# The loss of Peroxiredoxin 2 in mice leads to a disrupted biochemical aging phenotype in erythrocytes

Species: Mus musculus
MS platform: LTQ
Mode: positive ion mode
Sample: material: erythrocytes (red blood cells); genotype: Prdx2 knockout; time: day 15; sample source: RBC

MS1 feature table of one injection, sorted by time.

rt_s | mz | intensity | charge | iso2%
321 | 774.5 | 3.8e4 | - | -
321 | 268.2 | 3.6e4 | - | -
321 | 510.4 | 3.5e4 | - | -
321 | 275.4 | 3.3e4 | - | -
321 | 224.1 | 3.3e4 | - | -
321 | 269.2 | 2.9e4 | - | -
321 | 333.3 | 2.8e4 | - | -
321 | 743.6 | 2.4e4 | - | -
321 | 170.2 | 2.4e4 | - | -
321 | 666.2 | 1.8e4 | - | -
321 | 529.4 | 1.8e4 | - | -
321 | 595.9 | 1.7e4 | - | -
321 | 733.7 | 1.3e4 | - | -
321 | 291.2 | 6.4e4 | - | -
321 | 758.9 | 6.0e4 | - | -
321 | 506.1 | 5.3e4 | - | -
321 | 826.8 | 5.0e4 | - | -
321 | 805.0 | 4.7e4 | - | -
321 | 826.1 | 4.3e4 | - | -
321 | 798.6 | 3.9e4 | - | -
321 | 823.1 | 3.6e4 | - | -
321 | 801.8 | 3.3e4 | - | -
321 | 188.1 | 3.1e4 | - | -
321 | 809.3 | 3.0e4 | - | -
321 | 741.0 | 3.0e4 | - | -
321 | 822.4 | 2.9e4 | - | -
321 | 703.4 | 2.7e4 | - | -
321 | 660.0 | 2.6e4 | - | -
321 | 841.2 | 2.6e4 | - | -
321 | 704.7 | 2.5e4 | - | -
321 | 133.1 | 2.4e4 | - | -
321 | 716.4 | 2.0e4 | - | -
321 | 697.3 | 2.0e4 | - | -
321 | 821.4 | 1.9e4 | - | -
321 | 586.4 | 1.8e4 | - | -
321 | 806.5 | 5.7e4 | - | -
321 | 425.2 | 4.8e4 | - | -
321 | 797.5 | 3.2e4 | - | -
321 | 500.3 | 2.5e4 | - | -
321 | 148.2 | 1.4e4 | - | -
322 | 461.4 | 4.6e4 | - | -
322 | 403.3 | 3.7e4 | - | -
322 | 646.0 | 3.1e4 | 1 | -
322 | 788.6 | 1.9e4 | - | -
322 | 577.4 | 1.8e4 | - | -
322 | 862.4 | 1.3e4 | - | -
322 | 836.5 | 7.3e4 | - | -
322 | 382.2 | 7.3e4 | - | -
322 | 300.1 | 6.9e4 | - | -
322 | 386.2 | 6.9e4 | - | -
322 | 411.9 | 6.2e4 | - | -
322 | 785.5 | 5.9e4 | - | -
322 | 379.3 | 5.9e4 | - | -
322 | 668.5 | 5.8e4 | 1 | -
322 | 788.0 | 4.9e4 | - | -
322 | 315.2 | 4.2e4 | - | -
322 | 349.2 | 4.0e4 | - | -
322 | 702.5 | 2.8e4 | - | -
322 | 786.0 | 2.4e4 | - | -
322 | 608.5 | 2.2e4 | - | -
322 | 501.2 | 1.7e4 | - | -
322 | 629.6 | 1.4e4 | - | -
323 | 287.2 | 7.1e4 | - | -
323 | 271.2 | 5.4e4 | - | -
323 | 293.2 | 4.2e4 | - | -
323 | 638.5 | 3.5e4 | 1 | -
323 | 779.7 | 3.3e4 | - | -
323 | 721.5 | 3.3e4 | - | -
323 | 680.4 | 3.1e4 | - | -
323 | 778.5 | 2.4e4 | - | -
323 | 350.2 | 2.4e4 | - | -
323 | 698.4 | 1.7e4 | - | -
323 | 398.1 | 8.0e4 | - | -
323 | 438.0 | 7.8e4 | - | -
323 | 790.6 | 3.9e4 | - | -
323 | 576.4 | 3.1e4 | - | -
323 | 494.4 | 3.0e4 | - | -
323 | 567.9 | 2.9e4 | - | -
323 | 537.3 | 2.6e4 | - | -
323 | 906.5 | 2.0e4 | - | -
323 | 193.1 | 1.9e4 | - | -
323 | 621.6 | 1.8e4 | - | -
323 | 221.2 | 1.7e4 | - | -
323 | 532.3 | 4.7e4 | - | -
323 | 114.2 | 3.8e4 | - | -
323 | 425.5 | 3.7e4 | - | -
323 | 787.6 | 3.0e4 | - | -
323 | 561.3 | 2.3e4 | - | -
323 | 719.3 | 1.9e4 | - | -
323 | 508.2 | 1.7e4 | - | -
323 | 692.6 | 1.5e4 | - | -
324 | 348.1 | 6.9e4 | - | -
324 | 264.1 | 5.9e4 | - | -
324 | 493.4 | 2.6e4 | - | -
324 | 635.4 | 2.5e4 | - | -
324 | 808.3 | 2.3e4 | - | -
324 | 624.6 | 2.2e4 | - | -
324 | 347.2 | 2.1e4 | - | -
324 | 679.4 | 1.7e4 | - | -
324 | 357.2 | 6.8e4 | - | -
324 | 351.4 | 5.3e4 | - | -
324 | 335.2 | 5.1e4 | - | -
324 | 770.5 | 4.4e4 | - | -
324 | 236.2 | 2.7e4 | - | -
324 | 619.6 | 2.6e4 | - | -
324 | 513.4 | 1.6e4 | - | -
325 | 534.2 | 5.5e4 | - | -
325 | 745.3 | 3.4e4 | - | -
325 | 674.7 | 2.5e4 | - | -
325 | 668.1 | 2.4e4 | - | -
325 | 650.6 | 2.4e4 | - | -
325 | 696.6 | 2.1e4 | - | -
325 | 488.2 | 5.4e4 | - | -
325 | 316.1 | 5.0e4 | - | -
325 | 870.1 | 3.2e4 | 1 | -
325 | 682.3 | 2.3e4 | - | -
325 | 677.4 | 1.7e4 | - | -
325 | 614.2 | 1.4e4 | - | -
325 | 568.3 | 5.9e4 | 1 | -
325 | 784.4 | 3.1e4 | - | -
325 | 777.5 | 2.8e4 | - | -
325 | 571.2 | 2.7e4 | - | -
325 | 240.2 | 2.5e4 | - | -
325 | 873.4 | 2.2e4 | - | -
325 | 830.1 | 1.9e4 | - | -
325 | 537.2 | 1.5e4 | - | -
326 | 263.2 | 8.4e4 | - | -
326 | 285.2 | 6.2e4 | - | -
326 | 600.3 | 2.8e4 | - | -
326 | 728.6 | 2.7e4 | - | -
326 | 601.3 | 2.5e4 | - | -
326 | 610.9 | 2.1e4 | - | -
326 | 265.3 | 1.7e4 | - | -
326 | 566.3 | 7.4e4 | 1 | -
326 | 438.2 | 7.1e4 | - | -
326 | 805.3 | 5.0e4 | - | -
326 | 800.4 | 3.0e4 | - | -
326 | 882.2 | 2.0e4 | - | -
327 | 453.6 | 7.6e4 | - | -
327 | 460.3 | 6.1e4 | - | -
327 | 449.3 | 5.1e4 | - | -
327 | 522.5 | 3.9e4 | - | -
327 | 854.4 | 3.7e4 | 1 | -
327 | 773.6 | 3.5e4 | - | -
327 | 805.9 | 3.0e4 | - | -
327 | 491.8 | 2.6e4 | - | -
327 | 712.5 | 2.5e4 | - | -
327 | 537.5 | 2.3e4 | - | -
327 | 253.2 | 2.2e4 | - | -
327 | 884.5 | 1.5e4 | - | -
327 | 559.2 | 1.4e4 | - | -
327 | 444.1 | 8.0e4 | - | -
327 | 810.4 | 7.8e4 | - | -
327 | 766.7 | 5.4e4 | - | -
327 | 859.7 | 5.3e4 | - | -
327 | 409.3 | 5.2e4 | - | -
327 | 815.6 | 5.0e4 | - | -
327 | 765.8 | 3.4e4 | - | -
327 | 839.6 | 3.1e4 | - | -
327 | 789.4 | 1.9e4 | - | -
327 | 864.5 | 1.4e4 | - | -
327 | 752.3 | 7.3e4 | - | -
327 | 766.4 | 6.6e4 | - | -
327 | 486.2 | 6.3e4 | 1 | -
327 | 480.3 | 6.1e4 | 1 | -
327 | 767.5 | 5.6e4 | - | -
327 | 468.0 | 5.4e4 | - | -
327 | 683.6 | 5.0e4 | 1 | -
327 | 771.6 | 5.0e4 | - | -
327 | 745.9 | 5.0e4 | - | -
327 | 436.0 | 5.0e4 | - | -
327 | 381.6 | 4.9e4 | - | -
327 | 727.6 | 4.9e4 | - | -
327 | 680.6 | 4.8e4 | - | -
327 | 180.1 | 4.7e4 | - | -
327 | 317.3 | 4.6e4 | - | -
327 | 445.2 | 4.2e4 | - | -
327 | 407.4 | 4.2e4 | - | -
327 | 725.6 | 4.1e4 | - | -
327 | 172.3 | 4.0e4 | - | -
327 | 902.1 | 3.3e4 | - | -
327 | 535.3 | 3.0e4 | - | -
327 | 646.1 | 2.9e4 | - | -
327 | 696.0 | 2.8e4 | - | -
327 | 641.0 | 2.8e4 | - | -
327 | 877.6 | 2.6e4 | 1 | -
327 | 641.7 | 2.6e4 | - | -
327 | 495.4 | 2.6e4 | - | -
327 | 179.1 | 2.3e4 | - | -
327 | 158.2 | 2.2e4 | - | -
327 | 673.1 | 2.2e4 | - | -
327 | 261.2 | 2.1e4 | - | -
327 | 597.5 | 2.1e4 | - | -
327 | 691.6 | 2.0e4 | - | -
327 | 891.8 | 1.8e4 | - | -
327 | 849.4 | 1.7e4 | - | -
328 | 328.1 | 6.8e4 | - | -
328 | 424.2 | 6.3e4 | - | -
328 | 772.5 | 6.1e4 | - | -
328 | 511.1 | 5.7e4 | - | -
